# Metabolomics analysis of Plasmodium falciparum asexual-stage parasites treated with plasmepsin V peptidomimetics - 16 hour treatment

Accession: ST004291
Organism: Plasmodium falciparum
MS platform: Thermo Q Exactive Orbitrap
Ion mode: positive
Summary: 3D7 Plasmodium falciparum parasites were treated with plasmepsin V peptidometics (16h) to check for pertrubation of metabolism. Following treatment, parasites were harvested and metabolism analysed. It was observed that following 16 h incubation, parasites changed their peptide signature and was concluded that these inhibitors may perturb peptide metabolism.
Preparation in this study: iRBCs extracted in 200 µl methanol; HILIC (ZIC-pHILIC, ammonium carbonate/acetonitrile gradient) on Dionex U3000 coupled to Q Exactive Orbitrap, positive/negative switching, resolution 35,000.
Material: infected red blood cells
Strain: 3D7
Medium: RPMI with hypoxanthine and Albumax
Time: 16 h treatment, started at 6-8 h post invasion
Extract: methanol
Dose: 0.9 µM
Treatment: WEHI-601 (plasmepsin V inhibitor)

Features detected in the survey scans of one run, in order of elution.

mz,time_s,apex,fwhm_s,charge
393.165,476,7.9e4,12,-
251.164,476,7.1e4,12,-
297.921,476,5.8e4,5,-
251.138,476,5.7e4,5,-
633.848,476,5.3e4,10,-
706.337,476,5.2e4,8,-
190.107,476,4.5e4,10,-
884.792,477,2.8e5,117,-
300.203,477,1.0e5,19,-
1074.736,477,6.2e4,15,-
495.882,477,5.5e4,8,-
317.172,477,5.5e4,8,-
275.913,477,4.5e4,20,-
788.673,477,3.9e4,14,-
223.096,478,1.7e5,130,-
895.783,478,1.1e5,32,-
948.768,478,6.7e4,5,-
236.922,478,3.9e4,16,-
173.165,478,3.9e4,16,-
658.773,479,1.1e5,49,-
780.798,479,6.6e4,6,-
927.284,479,5.3e4,9,-
1125.744,479,4.6e4,9,-
969.776,480,5.3e4,7,-
748.329,480,4.2e4,21,-
172.116,481,4.0e4,7,-
196.133,481,3.8e4,18,-
727.818,482,1.2e5,43,-
103.050,482,8.1e4,9,-
453.277,482,6.3e4,26,-
239.089,482,6.2e4,12,-
207.124,482,4.7e4,15,-
240.102,482,3.6e4,7,-
128.963,483,6.0e4,12,-
169.949,483,4.1e4,15,-
937.773,484,1.0e5,24,-
636.792,484,7.1e4,11,-
854.291,484,5.8e4,8,-
377.144,484,4.7e4,9,-
665.818,484,4.5e4,20,-
464.882,484,4.0e5,100,1
194.067,484,3.1e5,11,-
358.892,484,1.8e5,87,-
1116.733,484,6.1e4,15,-
177.091,484,5.9e4,7,-
128.942,484,5.2e4,9,-
379.149,484,5.0e4,10,-
132.964,484,4.4e4,8,-
442.900,485,2.0e5,91,-
340.314,485,5.1e4,5,-
329.005,485,4.9e4,9,-
782.773,485,4.5e4,27,-
843.802,485,4.4e4,6,-
112.087,486,9.4e4,98,-
614.809,486,7.7e4,45,-
633.346,486,4.0e4,17,-
239.127,487,4.2e4,29,-
698.541,487,4.2e4,10,-
129.102,487,4.1e4,10,-
611.866,487,3.9e4,16,-
453.238,487,3.7e4,11,-
361.139,488,1.1e5,13,-
128.970,488,5.8e4,15,-
1179.724,488,4.5e4,6,-
664.347,488,4.5e4,15,-
227.213,488,4.3e4,32,-
800.810,489,4.0e5,105,1
643.837,489,1.0e5,115,-
128.963,489,6.3e4,6,-
341.885,489,5.0e4,18,-
885.794,490,7.2e4,9,-
244.081,490,7.0e4,13,-
1273.699,490,6.5e4,10,-
398.884,490,6.2e4,5,-
381.904,490,6.2e4,5,-
790.319,490,5.9e4,9,-
864.787,490,5.6e4,7,-
266.063,490,4.5e4,5,-
716.828,491,3.9e5,115,-
843.301,491,6.6e4,19,-
199.169,491,5.6e4,14,-
88.075,491,4.0e4,20,-
162.040,492,1.2e5,14,-
114.091,492,9.3e4,111,-
1063.745,492,7.9e4,10,-
1105.735,492,7.3e4,17,-
247.186,492,6.5e4,12,-
528.853,492,4.6e4,25,-
1262.707,492,4.5e4,17,-
230.247,492,4.2e4,9,-
272.233,492,3.6e4,9,-
758.819,493,2.0e5,75,-
146.980,493,1.5e5,118,-
811.800,493,1.3e5,36,-
759.319,493,6.0e4,9,-
885.292,493,5.1e4,12,-
117.057,493,4.7e4,10,-
632.846,494,4.0e5,115,-
144.982,494,3.4e5,130,-
118.065,494,1.3e5,10,-
170.060,494,8.0e4,12,-
466.842,494,7.8e4,11,-
527.885,494,5.9e4,12,-
145.097,494,5.5e4,9,-
314.280,494,4.7e4,22,-
393.863,495,1.0e5,27,-
130.065,495,8.4e4,12,-
592.799,495,7.2e4,16,-
1083.752,495,6.5e4,8,-
232.034,495,5.5e4,9,-
623.828,495,5.5e4,10,-
654.828,496,2.0e5,102,-
144.081,496,1.5e5,13,-
269.126,496,1.5e5,12,-
146.060,496,1.3e5,12,-
106.971,496,9.3e4,80,-
235.921,496,7.7e4,11,-
143.073,496,4.5e4,10,-
114.055,497,1.1e5,22,-
832.311,497,5.4e4,9,-
284.222,497,5.2e4,13,-
958.283,497,5.1e4,12,-
486.835,498,1.4e5,65,-
249.148,498,1.2e5,13,-
247.117,498,1.0e5,14,-
392.286,498,7.2e4,13,-
188.032,498,5.4e4,13,-
317.172,498,5.1e4,16,-
717.329,498,4.9e4,26,-
1136.739,499,1.1e5,108,-
393.310,499,4.7e4,14,-
999.774,500,9.2e4,12,-
195.065,500,6.4e4,4,-
327.008,501,6.9e4,7,-
1116.731,501,4.9e4,9,-
130.966,502,1.1e5,17,-
365.127,502,9.8e4,16,-
251.164,502,8.6e4,8,-
176.037,502,6.5e4,10,-
227.138,502,6.1e4,11,-
132.965,502,6.0e4,7,-
185.042,502,5.3e4,9,-
747.828,502,1.7e5,109,-
789.818,502,1.6e5,112,-
161.096,502,1.2e5,100,-
675.336,502,5.0e4,8,-
342.265,503,4.8e4,4,-
788.674,503,4.0e4,16,-
276.180,504,1.7e5,14,-
300.204,504,8.0e4,20,-
134.027,505,2.1e5,19,-
128.968,505,5.6e4,7,-
128.937,505,5.4e4,7,-
760.790,505,4.8e4,8,-
372.249,505,3.8e4,10,-
948.765,506,7.1e4,9,-
302.565,506,4.9e4,8,-
633.346,506,4.5e4,18,-
200.092,506,4.4e4,9,-
128.939,506,3.6e4,14,-
968.774,507,2.2e5,115,-
475.873,507,4.9e4,15,-
1053.757,507,4.4e4,19,-
1158.720,508,7.2e4,18,-
1125.742,508,4.8e4,4,-
277.731,508,4.4e4,10,-
1242.698,508,3.6e4,15,-
128.943,509,5.5e4,44,-
243.103,509,4.2e4,9,-
304.299,509,3.7e4,4,-
209.154,509,3.6e4,20,-
302.116,510,2.2e5,12,1
1041.764,510,8.4e4,16,-
190.049,510,6.1e4,12,-
305.124,510,6.0e4,19,-
227.152,510,5.4e4,12,-
633.849,510,5.4e4,13,-
217.180,510,4.1e4,7,-
258.126,510,4.0e4,7,-
150.026,510,3.7e4,53,-
592.831,511,7.1e4,15,-
779.831,511,4.2e4,8,-
116.070,511,3.6e4,4,-
614.807,512,6.7e4,5,-
104.070,512,5.3e4,11,-
214.143,512,5.1e4,9,-
341.885,512,4.5e4,8,-
242.099,513,3.7e5,17,-
268.103,513,2.6e5,17,1
340.203,513,5.9e4,46,-
833.782,513,5.2e4,5,-
837.676,513,3.7e4,10,-
979.767,514,8.5e4,4,-
1116.727,514,5.8e4,4,-
517.865,514,5.6e4,3,-
128.970,514,4.5e4,10,-
1262.710,514,4.3e4,12,-
948.766,515,6.0e4,8,-
1273.700,516,4.1e4,13,-
762.593,516,4.0e4,16,-
